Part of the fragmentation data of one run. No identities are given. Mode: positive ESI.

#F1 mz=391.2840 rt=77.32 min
strong (>30%): 113.0910 148.9683 279.1376
medium (5-30%): 166.9949 261.0217 373.3452
weak (<5%): 279.9836 374.2585 391.2891

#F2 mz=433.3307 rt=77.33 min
strong (>30%): 127.0216 141.0221 275.0625 289.0309 320.8443 322.8831
medium (5-30%): 85.0839 293.0956 307.0916 415.3075

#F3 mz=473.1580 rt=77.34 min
strong (>30%): 116.9680 195.0359
medium (5-30%): 103.0757 237.0826 361.1568
weak (<5%): 100.1122 134.9782 267.1233 305.0936 417.2190

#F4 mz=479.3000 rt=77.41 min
strong (>30%): 434.3869 461.4553
medium (5-30%): 123.0857 151.1432 405.3918 419.2602 421.2339 433.2365 443.4918 462.4188

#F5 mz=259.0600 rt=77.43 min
strong (>30%): 199.2195 217.1253 241.2031 242.1010
medium (5-30%): 175.1898 201.1363 203.1784 214.1591 215.2484 231.1895

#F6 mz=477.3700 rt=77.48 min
strong (>30%): 459.3922
medium (5-30%): 123.0956 403.2926 417.2301 419.4325 421.3972 431.2400 432.3502 441.2436 460.3803

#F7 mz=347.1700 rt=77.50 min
strong (>30%): 329.3173 330.2644
medium (5-30%): 109.1268 123.1221 237.0767 287.2423 301.2117 305.2254 312.1876 319.3627

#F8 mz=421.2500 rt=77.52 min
strong (>30%): 403.3299
medium (5-30%): 277.1405 295.1656 309.1357 361.2655 363.2761 379.1965 385.3915 402.6569 404.4021

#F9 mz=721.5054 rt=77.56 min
strong (>30%): 661.5394 703.4242
medium (5-30%): 184.0140 539.3136 591.2776 645.6659 659.7085 663.5402 665.5889 704.5178

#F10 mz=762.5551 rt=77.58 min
strong (>30%): 100.1122 184.0732
medium (5-30%): 495.2659 551.3276 607.3907
weak (<5%): 124.9996 185.0771 663.4548

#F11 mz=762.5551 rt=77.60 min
strong (>30%): 663.4922
medium (5-30%): 184.0099 607.4553 744.7524
weak (<5%): 743.7396 745.7783

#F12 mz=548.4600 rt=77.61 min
strong (>30%): 100.1122
medium (5-30%): 101.1153 305.1417
weak (<5%): 115.0761 123.0806 123.1160 133.0860 282.2322 306.1402 392.8089

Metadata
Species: Mus musculus
MS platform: LTQ Orbitrap Velos
Preparation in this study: MPLEx chloroform/methanol extraction of homogenized lung; lipid (organic) phase analyzed by LC-MS/MS on LTQ Orbitrap Velos, positive mode.
Material: lung
Time: 4 days
Method: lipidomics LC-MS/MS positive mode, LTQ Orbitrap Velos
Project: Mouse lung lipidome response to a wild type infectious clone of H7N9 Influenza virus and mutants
